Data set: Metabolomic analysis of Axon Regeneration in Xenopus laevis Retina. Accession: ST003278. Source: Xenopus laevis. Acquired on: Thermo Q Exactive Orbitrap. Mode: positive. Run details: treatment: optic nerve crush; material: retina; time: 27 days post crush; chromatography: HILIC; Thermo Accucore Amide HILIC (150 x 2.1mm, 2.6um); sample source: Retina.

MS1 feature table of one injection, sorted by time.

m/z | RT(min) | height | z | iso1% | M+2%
146.117 | 0.55 | 2.1e6 | 1 | 9 | -
167.154 | 0.55 | 1.8e6 | 1 | 10 | -
113.107 | 0.55 | 1.7e6 | 1 | 7 | -
282.315 | 0.55 | 1.2e6 | 1 | 21 | 22
360.361 | 0.55 | 1.2e6 | 1 | 21 | -
300.325 | 0.55 | 1.2e6 | 1 | 21 | -
324.150 | 0.55 | 1.1e6 | 1 | 18 | -
263.088 | 0.55 | 8.8e5 | 1 | 20 | -
318.291 | 0.55 | 8.8e5 | - | - | -
273.166 | 0.55 | 7.1e5 | 1 | 8 | -
337.145 | 0.55 | 7.0e5 | 1 | 24 | -
79.990 | 0.55 | 7.0e5 | - | - | -
305.156 | 0.55 | 6.0e5 | 1 | 9 | -
346.309 | 0.55 | 5.1e5 | 1 | 19 | -
118.086 | 0.55 | 4.9e5 | - | - | -
261.130 | 0.55 | 4.7e5 | - | - | -
277.113 | 0.55 | 4.2e5 | 1 | 21 | -
118.123 | 0.55 | 4.0e5 | - | - | -
132.102 | 0.55 | 4.0e5 | - | - | -
203.175 | 0.55 | 3.9e5 | 1 | 13 | -
240.180 | 0.55 | 3.9e5 | - | - | -
144.982 | 0.55 | 3.7e5 | - | - | -
228.268 | 0.55 | 3.6e5 | 1 | 20 | -
318.278 | 0.55 | 3.1e5 | 1 | 17 | -
87.092 | 0.55 | 3.1e5 | - | - | -
155.144 | 0.55 | 2.9e5 | - | - | -
493.312 | 0.55 | 2.8e5 | 1 | 23 | -
88.112 | 0.66 | 2.0e6 | 1 | 5 | -
298.309 | 0.66 | 2.0e6 | - | - | -
83.061 | 0.66 | 1.9e6 | - | - | -
279.092 | 0.66 | 1.6e6 | 1 | 19 | -
167.154 | 0.66 | 1.3e6 | 1 | 9 | -
113.107 | 0.66 | 1.3e6 | 1 | 7 | -
146.117 | 0.66 | 1.2e6 | 1 | 8 | -
79.990 | 0.66 | 1.1e6 | - | - | -
282.314 | 0.66 | 6.7e5 | 1 | 22 | -
300.325 | 0.66 | 6.5e5 | 1 | 28 | -
87.100 | 0.66 | 6.2e5 | - | - | -
337.145 | 0.66 | 4.4e5 | 1 | 19 | -
217.104 | 0.66 | 4.3e5 | - | - | -
346.309 | 0.66 | 3.9e5 | - | - | -
273.166 | 0.66 | 3.7e5 | - | - | -
203.175 | 0.66 | 2.8e5 | - | - | -
87.092 | 0.74 | 1.6e6 | - | - | -
115.123 | 0.74 | 5.9e5 | - | - | -
121.016 | 0.74 | 5.8e5 | - | - | -
374.340 | 0.74 | 4.9e5 | - | - | -
342.100 | 0.74 | 2.7e5 | - | - | -
337.145 | 0.76 | 3.4e6 | 1 | 19 | -
388.253 | 0.76 | 3.3e6 | 1 | 17 | -
118.086 | 0.76 | 3.3e6 | - | - | -
75.100 | 0.76 | 3.2e6 | - | - | -
532.383 | 0.76 | 3.1e6 | 1 | 32 | 3
102.128 | 0.76 | 3.1e6 | - | - | -
576.409 | 0.76 | 2.9e6 | 1 | 35 | 7
69.045 | 0.76 | 2.7e6 | - | - | -
155.144 | 0.76 | 2.7e6 | - | - | -
349.182 | 0.76 | 2.7e6 | 1 | 14 | -
346.309 | 0.76 | 2.6e6 | 1 | 22 | -
566.344 | 0.76 | 2.4e6 | 1 | 34 | 28
610.370 | 0.76 | 2.4e6 | - | - | -
277.113 | 0.76 | 2.4e6 | 1 | 19 | -
203.175 | 0.76 | 2.4e6 | - | - | -
116.107 | 0.76 | 2.3e6 | - | - | -
432.279 | 0.76 | 2.3e6 | 1 | 19 | -
228.268 | 0.76 | 2.2e6 | - | - | -
620.435 | 0.76 | 2.2e6 | 1 | 37 | -
95.061 | 0.76 | 2.1e6 | - | - | -
215.125 | 0.76 | 2.0e6 | - | - | -
488.357 | 0.76 | 1.9e6 | 1 | 30 | -
196.205 | 0.76 | 1.9e6 | 1 | 19 | -
328.232 | 0.76 | 1.9e6 | - | - | -
103.095 | 0.76 | 1.9e6 | - | - | -
240.180 | 0.76 | 1.9e6 | 1 | 5 | -
153.138 | 0.76 | 1.8e6 | - | - | -
522.318 | 0.76 | 1.8e6 | 1 | 29 | 31
365.156 | 0.76 | 1.8e6 | 1 | 17 | -
144.982 | 0.76 | 1.7e6 | - | - | -
654.396 | 0.76 | 1.7e6 | 1 | 43 | 30
296.294 | 0.76 | 1.7e6 | - | - | -
331.208 | 0.76 | 1.7e6 | 1 | 16 | -
318.278 | 0.76 | 1.7e6 | - | - | -
313.197 | 0.76 | 1.6e6 | 1 | 21 | -
141.138 | 0.76 | 1.6e6 | - | - | -
182.190 | 0.76 | 1.6e6 | 1 | 14 | -
123.079 | 0.76 | 1.5e6 | - | - | -
81.045 | 0.76 | 1.5e6 | - | - | -
393.208 | 0.76 | 1.5e6 | 1 | 16 | -
119.118 | 0.76 | 1.5e6 | - | - | -
342.336 | 0.76 | 1.5e6 | - | - | -
90.977 | 0.76 | 1.5e6 | - | - | -
326.377 | 0.76 | 1.4e6 | 1 | 26 | -
130.159 | 0.76 | 1.4e6 | - | - | -
664.461 | 0.76 | 1.4e6 | 1 | 33 | 7
553.312 | 0.76 | 1.3e6 | 1 | 28 | -
111.092 | 0.76 | 1.3e6 | - | - | -
321.130 | 0.76 | 1.3e6 | 1 | 23 | -
493.312 | 0.76 | 1.3e6 | 1 | 42 | -
587.273 | 0.76 | 1.3e6 | 1 | 38 | 35
597.338 | 0.76 | 1.2e6 | 1 | 32 | -
212.149 | 0.76 | 1.2e6 | - | - | -
195.122 | 0.76 | 1.2e6 | - | - | -
270.278 | 0.76 | 1.2e6 | - | - | -
698.422 | 0.76 | 1.2e6 | - | - | -
160.133 | 0.76 | 1.2e6 | - | - | -
409.182 | 0.76 | 1.2e6 | - | - | -
444.331 | 0.76 | 1.2e6 | - | - | -
449.286 | 0.76 | 1.2e6 | 1 | 28 | -
527.273 | 0.76 | 1.2e6 | 1 | 27 | 27
631.299 | 0.76 | 1.2e6 | - | - | -
483.247 | 0.76 | 1.1e6 | - | - | -
372.258 | 0.76 | 1.1e6 | 1 | 15 | -
242.283 | 0.76 | 1.1e6 | - | - | -
277.104 | 0.76 | 1.1e6 | - | - | -
675.325 | 0.76 | 1.1e6 | - | - | -
312.289 | 0.76 | 1.1e6 | - | - | -
478.291 | 0.76 | 1.1e6 | 1 | 25 | 33
208.117 | 0.76 | 1.1e6 | - | - | -
100.112 | 0.76 | 1.1e6 | - | - | -
127.123 | 0.76 | 1.0e6 | - | - | -
641.364 | 0.76 | 1.0e6 | 1 | 34 | -
233.078 | 0.76 | 1.0e6 | - | - | -
173.078 | 0.76 | 1.0e6 | - | - | -
537.338 | 0.76 | 1.0e6 | 1 | 30 | -
146.980 | 0.76 | 9.9e5 | - | - | -
314.304 | 0.76 | 9.7e5 | - | - | -
348.325 | 0.76 | 9.7e5 | 1 | 23 | 25
251.185 | 0.76 | 9.5e5 | - | - | -
453.208 | 0.76 | 9.5e5 | - | - | -
94.065 | 0.76 | 9.4e5 | - | - | -
371.091 | 0.76 | 9.4e5 | - | - | -
472.362 | 0.76 | 9.4e5 | 1 | 35 | -
132.003 | 0.76 | 9.2e5 | - | - | -
301.074 | 0.76 | 9.0e5 | - | - | -
114.128 | 0.76 | 9.0e5 | - | - | -
308.242 | 0.76 | 8.7e5 | - | - | -
543.247 | 0.76 | 8.5e5 | 1 | 38 | 32
368.424 | 0.76 | 8.3e5 | 1 | 28 | -
129.138 | 0.76 | 8.2e5 | - | - | -
437.234 | 0.76 | 8.2e5 | 1 | 21 | -
509.286 | 0.76 | 8.1e5 | - | - | -
158.154 | 0.76 | 8.1e5 | - | - | -
91.054 | 0.76 | 7.9e5 | - | - | -
506.323 | 0.76 | 7.8e5 | - | - | -
302.283 | 0.76 | 7.6e5 | - | - | -
338.260 | 0.76 | 7.6e5 | - | - | -
330.314 | 0.76 | 7.5e5 | - | - | -
612.366 | 0.76 | 7.4e5 | 1 | 32 | -
108.081 | 0.76 | 7.3e5 | - | - | -
239.148 | 0.76 | 7.3e5 | - | - | -
255.156 | 0.76 | 7.3e5 | - | - | -
708.487 | 0.76 | 7.3e5 | 1 | 44 | -
581.364 | 0.76 | 7.2e5 | - | - | -
254.283 | 0.76 | 7.1e5 | - | - | -
296.242 | 0.76 | 7.0e5 | - | - | -
685.390 | 0.76 | 7.0e5 | - | - | -
172.169 | 0.76 | 6.9e5 | - | - | -
742.448 | 0.76 | 6.9e5 | 1 | 34 | 29
571.299 | 0.76 | 6.9e5 | 1 | 31 | 34
520.331 | 0.76 | 6.7e5 | 1 | 25 | -
366.291 | 0.76 | 6.6e5 | - | - | -
313.320 | 0.76 | 6.6e5 | - | - | -
550.349 | 0.76 | 6.3e5 | - | - | -
312.361 | 0.76 | 6.3e5 | - | - | -
516.388 | 0.76 | 6.2e5 | - | - | -
336.273 | 0.76 | 6.2e5 | 1 | 15 | -
155.154 | 0.76 | 6.1e5 | - | - | -
186.185 | 0.76 | 6.1e5 | - | - | -
250.201 | 0.76 | 6.0e5 | - | - | -
228.232 | 0.76 | 5.9e5 | - | - | -
615.325 | 0.76 | 5.8e5 | - | - | -
101.108 | 0.76 | 5.7e5 | - | - | -
270.315 | 0.76 | 5.7e5 | - | - | -
719.351 | 0.76 | 5.6e5 | - | - | -
202.180 | 0.76 | 5.5e5 | - | - | -
285.289 | 0.76 | 5.4e5 | - | - | -
144.138 | 0.76 | 5.3e5 | - | - | -
90.092 | 0.76 | 5.3e5 | - | - | -
122.096 | 0.76 | 5.3e5 | - | - | -
428.336 | 0.76 | 5.3e5 | 1 | 23 | -
165.138 | 0.76 | 5.3e5 | - | - | -
97.076 | 0.76 | 5.1e5 | - | - | -
258.278 | 0.76 | 4.9e5 | - | - | -
499.221 | 0.76 | 4.9e5 | - | - | -
387.086 | 0.76 | 4.9e5 | - | - | -
786.474 | 0.76 | 4.8e5 | - | - | -
439.221 | 0.76 | 4.8e5 | - | - | -
560.414 | 0.76 | 4.7e5 | 1 | 19 | -
763.377 | 0.76 | 4.7e5 | - | - | -
183.162 | 0.76 | 4.7e5 | - | - | -
156.042 | 0.76 | 4.7e5 | - | - | -
368.351 | 0.76 | 4.6e5 | - | - | -
271.274 | 0.76 | 4.6e5 | - | - | -
465.260 | 0.76 | 4.6e5 | - | - | -
350.166 | 0.76 | 4.6e5 | - | - | -
495.089 | 0.76 | 4.6e5 | - | - | -
81.988 | 0.76 | 4.5e5 | - | - | -
299.305 | 0.76 | 4.5e5 | - | - | -
106.065 | 0.76 | 4.3e5 | - | - | -
700.418 | 0.76 | 4.3e5 | 1 | 38 | -
206.102 | 0.76 | 4.2e5 | - | - | -
564.357 | 0.76 | 4.2e5 | - | - | -
242.247 | 0.76 | 4.2e5 | - | - | -
222.169 | 0.76 | 4.2e5 | - | - | -
148.096 | 0.76 | 4.2e5 | - | - | -
405.260 | 0.76 | 4.1e5 | - | - | -
71.082 | 0.76 | 4.1e5 | - | - | -
659.351 | 0.76 | 4.0e5 | 1 | 54 | -
625.390 | 0.76 | 4.0e5 | 1 | 40 | -
400.304 | 0.76 | 4.0e5 | - | - | -
136.112 | 0.76 | 3.9e5 | - | - | -
462.297 | 0.76 | 3.9e5 | - | - | -
633.296 | 0.76 | 3.9e5 | - | - | -
389.250 | 0.76 | 3.8e5 | - | - | -
141.102 | 0.76 | 3.8e5 | - | - | -
370.367 | 0.76 | 3.8e5 | - | - | -
240.966 | 0.76 | 3.8e5 | - | - | -
594.375 | 0.76 | 3.6e5 | - | - | -
205.079 | 0.76 | 3.5e5 | - | - | -
268.211 | 0.76 | 3.4e5 | - | - | -
329.192 | 0.76 | 3.2e5 | - | - | -
425.286 | 0.76 | 3.2e5 | - | - | -
752.513 | 0.76 | 3.1e5 | - | - | -
259.115 | 0.76 | 3.0e5 | - | - | -
485.244 | 0.76 | 3.0e5 | - | - | -
479.094 | 0.76 | 3.0e5 | - | - | -
460.310 | 0.76 | 3.0e5 | - | - | -
669.416 | 0.76 | 3.0e5 | - | - | -
326.253 | 0.76 | 2.9e5 | - | - | -
604.440 | 0.76 | 2.9e5 | - | - | -
114.066 | 0.76 | 2.9e5 | - | - | -
328.320 | 0.76 | 2.8e5 | - | - | -
210.133 | 0.76 | 2.8e5 | - | - | -
347.130 | 0.76 | 2.8e5 | - | - | -
271.151 | 0.76 | 2.8e5 | - | - | -
303.141 | 0.80 | 3.3e5 | - | - | -
116.107 | 0.83 | 3.3e6 | - | - | -
95.061 | 0.83 | 3.1e6 | - | - | -
337.145 | 0.83 | 3.0e6 | 1 | 19 | -
155.144 | 0.83 | 2.9e6 | - | - | -
277.113 | 0.83 | 2.9e6 | 1 | 20 | -
349.182 | 0.83 | 2.8e6 | 1 | 20 | -
144.982 | 0.83 | 2.7e6 | - | - | -
69.045 | 0.83 | 2.6e6 | - | - | -
153.138 | 0.83 | 2.5e6 | - | - | -
196.206 | 0.83 | 2.5e6 | 1 | 12 | -
342.336 | 0.83 | 2.4e6 | 1 | 24 | -
118.086 | 0.83 | 2.4e6 | - | - | -
203.175 | 0.83 | 2.3e6 | - | - | -
296.294 | 0.83 | 2.2e6 | 1 | 21 | -
318.278 | 0.83 | 2.2e6 | 1 | 30 | -
81.045 | 0.83 | 2.2e6 | - | - | -
141.138 | 0.83 | 2.1e6 | - | - | -
597.338 | 0.83 | 2.1e6 | - | - | -
130.159 | 0.83 | 2.1e6 | - | - | -
331.208 | 0.83 | 2.1e6 | - | - | -
326.377 | 0.83 | 2.1e6 | - | - | -
365.156 | 0.83 | 2.0e6 | - | - | -
270.278 | 0.83 | 2.0e6 | 1 | 13 | -
100.112 | 0.83 | 2.0e6 | - | - | -
631.299 | 0.83 | 2.0e6 | 1 | 34 | 37
553.312 | 0.83 | 2.0e6 | 1 | 28 | -
409.182 | 0.83 | 1.9e6 | - | - | -
320.288 | 0.83 | 1.9e6 | - | - | -
111.092 | 0.83 | 1.9e6 | - | - | -
393.208 | 0.83 | 1.8e6 | - | - | -
313.198 | 0.83 | 1.8e6 | - | - | -
321.130 | 0.83 | 1.8e6 | - | - | -
493.312 | 0.83 | 1.7e6 | - | - | -
587.273 | 0.83 | 1.7e6 | - | - | -
312.289 | 0.83 | 1.7e6 | - | - | -
160.133 | 0.83 | 1.7e6 | - | - | -
182.190 | 0.83 | 1.6e6 | 1 | 12 | -
641.364 | 0.83 | 1.6e6 | 1 | 40 | -
127.123 | 0.83 | 1.6e6 | - | - | -
123.079 | 0.83 | 1.6e6 | - | - | -
675.325 | 0.83 | 1.6e6 | 1 | 33 | 34
114.128 | 0.83 | 1.4e6 | - | - | -
242.284 | 0.83 | 1.4e6 | 1 | 18 | -
527.273 | 0.83 | 1.4e6 | 1 | 27 | -
129.139 | 0.83 | 1.4e6 | - | - | -
537.338 | 0.83 | 1.4e6 | 1 | 27 | -
119.118 | 0.83 | 1.4e6 | - | - | -
449.286 | 0.83 | 1.4e6 | - | - | -
314.304 | 0.83 | 1.4e6 | - | - | -
277.104 | 0.83 | 1.4e6 | - | - | -
368.424 | 0.83 | 1.3e6 | - | - | -
371.091 | 0.83 | 1.3e6 | 1 | 24 | -
453.208 | 0.83 | 1.3e6 | 1 | 23 | -
437.234 | 0.83 | 1.3e6 | - | - | -
330.315 | 0.83 | 1.2e6 | 1 | 22 | -
251.185 | 0.83 | 1.2e6 | - | - | -
708.487 | 0.83 | 1.2e6 | - | - | -
685.391 | 0.83 | 1.2e6 | 1 | 39 | -
543.247 | 0.83 | 1.2e6 | - | - | -
719.352 | 0.83 | 1.2e6 | 1 | 32 | 32
121.974 | 0.83 | 1.2e6 | - | - | -
91.054 | 0.83 | 1.2e6 | - | - | -
195.122 | 0.83 | 1.2e6 | - | - | -
366.291 | 0.83 | 1.1e6 | - | - | -
146.980 | 0.83 | 1.1e6 | - | - | -
483.247 | 0.83 | 1.1e6 | 1 | 22 | -
212.149 | 0.83 | 1.1e6 | - | - | -
581.364 | 0.83 | 1.1e6 | 1 | 31 | -
571.299 | 0.83 | 1.0e6 | - | - | -
270.315 | 0.83 | 9.9e5 | - | - | -
302.283 | 0.83 | 9.9e5 | - | - | -
193.181 | 0.83 | 9.9e5 | - | - | -
172.169 | 0.83 | 9.5e5 | - | - | -
158.154 | 0.83 | 9.5e5 | - | - | -
233.078 | 0.83 | 9.4e5 | - | - | -
320.294 | 0.83 | 9.3e5 | - | - | -
615.326 | 0.83 | 9.1e5 | 1 | 35 | 22
254.284 | 0.83 | 9.1e5 | - | - | -
101.108 | 0.83 | 9.1e5 | - | - | -
239.148 | 0.83 | 8.9e5 | - | - | -
497.234 | 0.83 | 8.8e5 | - | - | -
280.299 | 0.83 | 8.8e5 | - | - | -
122.096 | 0.83 | 8.5e5 | - | - | -
132.003 | 0.83 | 8.5e5 | - | - | -
338.260 | 0.83 | 8.5e5 | - | - | -
144.138 | 0.83 | 8.4e5 | - | - | -
340.320 | 0.83 | 8.3e5 | - | - | -
116.143 | 0.83 | 8.2e5 | - | - | -
368.351 | 0.83 | 8.2e5 | - | - | -
312.362 | 0.83 | 8.1e5 | - | - | -
313.320 | 0.83 | 8.1e5 | - | - | -
155.154 | 0.83 | 8.0e5 | - | - | -
625.391 | 0.83 | 7.7e5 | 1 | 36 | -
186.185 | 0.83 | 7.7e5 | - | - | -
108.081 | 0.83 | 7.6e5 | - | - | -
174.149 | 0.83 | 7.4e5 | - | - | -
228.232 | 0.83 | 7.2e5 | - | - | -
172.979 | 0.83 | 7.1e5 | - | - | -
200.200 | 0.83 | 7.1e5 | - | - | -
729.417 | 0.83 | 6.9e5 | 1 | 40 | -
541.261 | 0.83 | 6.8e5 | - | - | -
659.352 | 0.83 | 6.8e5 | - | - | -
272.294 | 0.83 | 6.8e5 | - | - | -
202.180 | 0.83 | 6.7e5 | - | - | -
188.164 | 0.83 | 6.6e5 | - | - | -
763.378 | 0.83 | 6.5e5 | 1 | 50 | -
97.076 | 0.83 | 6.3e5 | - | - | -
481.261 | 0.83 | 6.2e5 | - | - | -
255.156 | 0.83 | 6.0e5 | - | - | -
589.270 | 0.83 | 5.9e5 | - | - | -
258.278 | 0.83 | 5.9e5 | - | - | -
150.127 | 0.83 | 5.9e5 | - | - | -
117.102 | 0.83 | 5.8e5 | - | - | -
285.289 | 0.83 | 5.5e5 | - | - | -
183.149 | 0.83 | 5.3e5 | - | - | -
130.122 | 0.83 | 5.3e5 | - | - | -
545.244 | 0.83 | 5.1e5 | - | - | -
90.092 | 0.83 | 5.1e5 | - | - | -
71.074 | 0.83 | 5.0e5 | - | - | -
81.988 | 0.83 | 5.0e5 | - | - | -
240.966 | 0.83 | 4.9e5 | - | - | -
299.305 | 0.83 | 4.8e5 | - | - | -
291.215 | 0.83 | 4.7e5 | - | - | -
120.081 | 0.83 | 4.7e5 | - | - | -
669.416 | 0.83 | 4.6e5 | - | - | -
370.367 | 0.83 | 4.6e5 | - | - | -
141.102 | 0.83 | 4.5e5 | - | - | -
169.169 | 0.83 | 4.4e5 | - | - | -
276.268 | 0.83 | 4.4e5 | - | - | -
389.250 | 0.83 | 4.1e5 | - | - | -
356.315 | 0.83 | 4.1e5 | - | - | -
773.443 | 0.83 | 4.1e5 | - | - | -
181.133 | 0.83 | 4.0e5 | - | - | -
128.143 | 0.83 | 4.0e5 | - | - | -
328.320 | 0.83 | 4.0e5 | - | - | -
283.174 | 0.83 | 4.0e5 | - | - | -
807.404 | 0.83 | 4.0e5 | - | - | -
183.162 | 0.83 | 3.9e5 | - | - | -
126.128 | 0.83 | 3.9e5 | - | - | -
222.169 | 0.83 | 3.7e5 | - | - | -
172.133 | 0.83 | 3.6e5 | - | - | -
414.335 | 0.83 | 3.2e5 | - | - | -
573.296 | 0.83 | 3.2e5 | - | - | -
294.279 | 0.83 | 3.2e5 | - | - | -
368.288 | 0.83 | 3.1e5 | - | - | -
148.096 | 0.83 | 3.1e5 | - | - | -
176.143 | 0.83 | 3.1e5 | - | - | -
830.501 | 0.83 | 3.0e5 | - | - | -
144.102 | 0.83 | 2.9e5 | - | - | -
121.016 | 0.87 | 5.6e5 | - | - | -
87.702 | 0.88 | 5.9e5 | - | - | -
796.539 | 0.92 | 3.5e5 | - | - | -
604.440 | 0.92 | 3.1e5 | - | - | -
263.088 | 0.94 | 3.5e6 | - | - | -
125.107 | 0.94 | 3.4e6 | 1 | 10 | -
300.201 | 0.94 | 3.4e6 | 1 | 13 | -
532.383 | 0.94 | 3.3e6 | 1 | 30 | 10
388.253 | 0.94 | 3.2e6 | 1 | 18 | -
240.180 | 0.94 | 3.2e6 | - | - | -
566.344 | 0.94 | 3.2e6 | 1 | 33 | 29
87.092 | 0.94 | 3.2e6 | - | - | -
576.409 | 0.94 | 3.1e6 | 1 | 38 | -
610.370 | 0.94 | 2.9e6 | 1 | 35 | 30
273.166 | 0.94 | 2.8e6 | - | - | -
